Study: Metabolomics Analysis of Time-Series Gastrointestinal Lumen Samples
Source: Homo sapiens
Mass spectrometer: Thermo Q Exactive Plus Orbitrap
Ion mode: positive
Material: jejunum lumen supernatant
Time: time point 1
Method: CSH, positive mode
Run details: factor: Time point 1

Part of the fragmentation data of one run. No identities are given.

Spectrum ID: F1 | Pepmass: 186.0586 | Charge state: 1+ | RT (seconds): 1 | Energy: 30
186.0588 [1.00] 106.0655 [0.06] 168.0483 [0.02] 93.0577 [0.01]

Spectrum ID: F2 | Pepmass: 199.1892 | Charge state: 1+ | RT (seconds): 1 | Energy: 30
199.1895 [1.00] 74.0968 [0.01]

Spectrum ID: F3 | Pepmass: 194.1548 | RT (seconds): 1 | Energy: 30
194.1547 [1.00] 135.0445 [0.07] 98.0602 [0.01] 84.0443 [0.01]

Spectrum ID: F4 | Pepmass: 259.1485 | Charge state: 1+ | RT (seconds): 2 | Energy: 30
139.4487 [1.00] 126.5170 [0.92] 115.0396 [0.91] 169.4086 [0.89] 148.6790 [0.88] 213.5338 [0.86]

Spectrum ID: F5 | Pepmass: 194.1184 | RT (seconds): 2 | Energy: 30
194.1197 [1.00] 135.0445 [0.38] 98.0602 [0.06]

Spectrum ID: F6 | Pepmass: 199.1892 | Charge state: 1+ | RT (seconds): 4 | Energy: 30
199.1895 [1.00] 74.0967 [0.01] 100.0761 [0.01]

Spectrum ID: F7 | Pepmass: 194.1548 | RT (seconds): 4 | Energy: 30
194.1547 [1.00] 135.0446 [0.06] 98.0601 [0.01]

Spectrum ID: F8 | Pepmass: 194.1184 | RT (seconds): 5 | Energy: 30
194.1203 [1.00] 135.0445 [0.42] 98.0605 [0.05]

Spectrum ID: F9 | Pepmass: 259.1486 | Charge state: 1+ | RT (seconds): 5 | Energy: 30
80.9480 [1.00] 115.0386 [0.98] 89.0954 [0.83] 85.0573 [0.81]

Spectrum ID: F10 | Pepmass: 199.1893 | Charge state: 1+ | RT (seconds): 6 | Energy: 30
199.1894 [1.00] 74.0966 [0.01]

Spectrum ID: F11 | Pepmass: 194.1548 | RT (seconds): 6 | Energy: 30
194.1546 [1.00] 135.0444 [0.07] 98.0604 [0.01]

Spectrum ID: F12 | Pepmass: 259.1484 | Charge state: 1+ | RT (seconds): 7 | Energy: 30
201.0454 [1.00] 218.9930 [0.49] 117.8406 [0.46]

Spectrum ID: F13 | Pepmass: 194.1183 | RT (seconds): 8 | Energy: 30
194.1198 [1.00] 135.0445 [0.36]

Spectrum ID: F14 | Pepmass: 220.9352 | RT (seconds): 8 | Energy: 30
90.9770 [1.00] 142.9970 [0.05] 95.0495 [0.03]

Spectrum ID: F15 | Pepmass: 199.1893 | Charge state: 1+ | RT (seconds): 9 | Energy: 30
199.1894 [1.00] 74.0966 [0.01]

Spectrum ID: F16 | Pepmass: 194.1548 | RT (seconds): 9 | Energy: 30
194.1545 [1.00] 135.0444 [0.08] 98.0603 [0.01]

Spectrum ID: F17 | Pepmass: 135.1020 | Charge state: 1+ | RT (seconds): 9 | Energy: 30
73.0649 [1.00]

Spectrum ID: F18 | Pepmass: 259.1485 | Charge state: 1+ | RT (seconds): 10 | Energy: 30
201.0524 [1.00] 250.3144 [0.58] 199.8710 [0.57]

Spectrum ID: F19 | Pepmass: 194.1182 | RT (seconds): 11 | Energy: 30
194.1202 [1.00] 135.0444 [0.41] 98.0603 [0.06]

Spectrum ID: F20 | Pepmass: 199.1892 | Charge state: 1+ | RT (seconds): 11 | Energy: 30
199.1893 [1.00] 74.0966 [0.01]

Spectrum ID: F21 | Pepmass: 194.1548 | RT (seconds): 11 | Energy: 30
194.1546 [1.00] 135.0445 [0.07] 98.0603 [0.01]

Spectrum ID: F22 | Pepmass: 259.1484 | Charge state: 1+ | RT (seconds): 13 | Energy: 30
182.7615 [1.00] 112.9796 [0.89]

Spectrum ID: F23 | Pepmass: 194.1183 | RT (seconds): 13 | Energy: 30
194.1199 [1.00] 135.0446 [0.39] 98.0603 [0.06]

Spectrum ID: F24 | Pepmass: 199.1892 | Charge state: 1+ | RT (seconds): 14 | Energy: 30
199.1894 [1.00] 74.0965 [0.01]

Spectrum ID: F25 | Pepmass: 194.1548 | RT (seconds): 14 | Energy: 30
194.1546 [1.00] 135.0445 [0.07] 98.0602 [0.01]

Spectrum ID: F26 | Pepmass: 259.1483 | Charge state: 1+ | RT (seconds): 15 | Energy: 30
74.3142 [1.00] 199.5020 [0.90] 207.8541 [0.90] 207.9080 [0.85] 153.5451 [0.82] 190.3010 [0.81]

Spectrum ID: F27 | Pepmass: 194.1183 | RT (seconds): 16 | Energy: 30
194.1201 [1.00] 135.0445 [0.35] 98.0605 [0.04]

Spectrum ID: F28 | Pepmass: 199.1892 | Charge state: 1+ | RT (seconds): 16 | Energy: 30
199.1894 [1.00] 74.0966 [0.01]

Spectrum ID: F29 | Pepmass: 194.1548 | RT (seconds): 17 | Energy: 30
194.1546 [1.00] 135.0445 [0.06] 98.0603 [0.01]

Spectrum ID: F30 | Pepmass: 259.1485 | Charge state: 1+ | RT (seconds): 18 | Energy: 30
130.6912 [1.00] 96.5225 [0.88] 163.7973 [0.87] 70.6517 [0.80]

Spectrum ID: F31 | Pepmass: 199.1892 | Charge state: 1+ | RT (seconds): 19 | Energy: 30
199.1893 [1.00] 74.0965 [0.01]

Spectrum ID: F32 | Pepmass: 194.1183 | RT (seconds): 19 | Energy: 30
194.1203 [1.00] 135.0445 [0.38] 98.0603 [0.06]

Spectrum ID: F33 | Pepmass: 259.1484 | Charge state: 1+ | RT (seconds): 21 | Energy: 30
148.3647 [1.00] 167.1601 [0.89] 202.3031 [0.87]

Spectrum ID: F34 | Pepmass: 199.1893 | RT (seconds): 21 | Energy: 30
199.1894 [1.00] 74.0966 [0.01]

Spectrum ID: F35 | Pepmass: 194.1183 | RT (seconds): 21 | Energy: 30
194.1197 [1.00] 135.0445 [0.32] 98.0603 [0.04]

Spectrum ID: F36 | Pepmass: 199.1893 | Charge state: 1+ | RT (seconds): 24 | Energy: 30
199.1893 [1.00] 74.0966 [0.01]

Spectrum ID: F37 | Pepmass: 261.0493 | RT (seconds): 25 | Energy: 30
261.0510 [1.00] 243.1029 [0.36] 217.1052 [0.27] 204.1213 [0.22]

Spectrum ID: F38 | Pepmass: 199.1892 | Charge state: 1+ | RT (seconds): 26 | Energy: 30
199.1894 [1.00] 74.0967 [0.01] 100.0760 [0.01] 86.0968 [0.01] 72.0812 [0.01]

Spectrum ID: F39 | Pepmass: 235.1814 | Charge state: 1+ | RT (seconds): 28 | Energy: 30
86.0967 [1.00] 235.1815 [0.34] 101.0600 [0.03]

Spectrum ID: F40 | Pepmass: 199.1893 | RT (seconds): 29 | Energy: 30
199.1894 [1.00] 74.0966 [0.01] 100.0758 [0.01] 139.1118 [0.01]

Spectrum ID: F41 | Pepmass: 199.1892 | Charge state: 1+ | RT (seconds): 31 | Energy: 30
199.1894 [1.00] 74.0966 [0.01]

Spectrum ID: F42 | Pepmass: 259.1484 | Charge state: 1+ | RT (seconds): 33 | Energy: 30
125.0967 [1.00] 200.9745 [0.95] 259.1515 [0.52] 215.8303 [0.44]

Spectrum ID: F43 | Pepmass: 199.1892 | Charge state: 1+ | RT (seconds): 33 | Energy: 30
199.1893 [1.00] 74.0965 [0.01]

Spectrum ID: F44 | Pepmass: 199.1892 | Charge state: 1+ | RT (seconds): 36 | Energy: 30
199.1894 [1.00] 74.0968 [0.02] 100.0760 [0.01]

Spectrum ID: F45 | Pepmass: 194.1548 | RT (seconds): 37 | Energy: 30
194.1547 [1.00] 135.0445 [0.06]

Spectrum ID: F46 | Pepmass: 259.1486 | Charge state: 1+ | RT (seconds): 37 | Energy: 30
200.9754 [1.00] 202.5338 [0.80] 153.5117 [0.67] 132.6065 [0.65] 93.4977 [0.58] 238.6622 [0.57] 80.9488 [0.57] 90.7008 [0.49]

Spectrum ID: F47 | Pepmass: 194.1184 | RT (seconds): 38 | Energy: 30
194.1198 [1.00] 135.0444 [0.37] 98.0604 [0.07]

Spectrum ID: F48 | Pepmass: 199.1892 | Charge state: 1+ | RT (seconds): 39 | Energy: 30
199.1894 [1.00] 74.0966 [0.01]

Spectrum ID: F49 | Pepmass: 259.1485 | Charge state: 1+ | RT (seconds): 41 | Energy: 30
200.9765 [1.00] 223.9015 [0.60] 145.7847 [0.55]

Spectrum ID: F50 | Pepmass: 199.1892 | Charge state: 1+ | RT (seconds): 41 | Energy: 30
199.1893 [1.00] 74.0967 [0.01] 83.0857 [0.01]

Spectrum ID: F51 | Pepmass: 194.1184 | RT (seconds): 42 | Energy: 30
194.1200 [1.00] 135.0445 [0.39] 98.0600 [0.07]
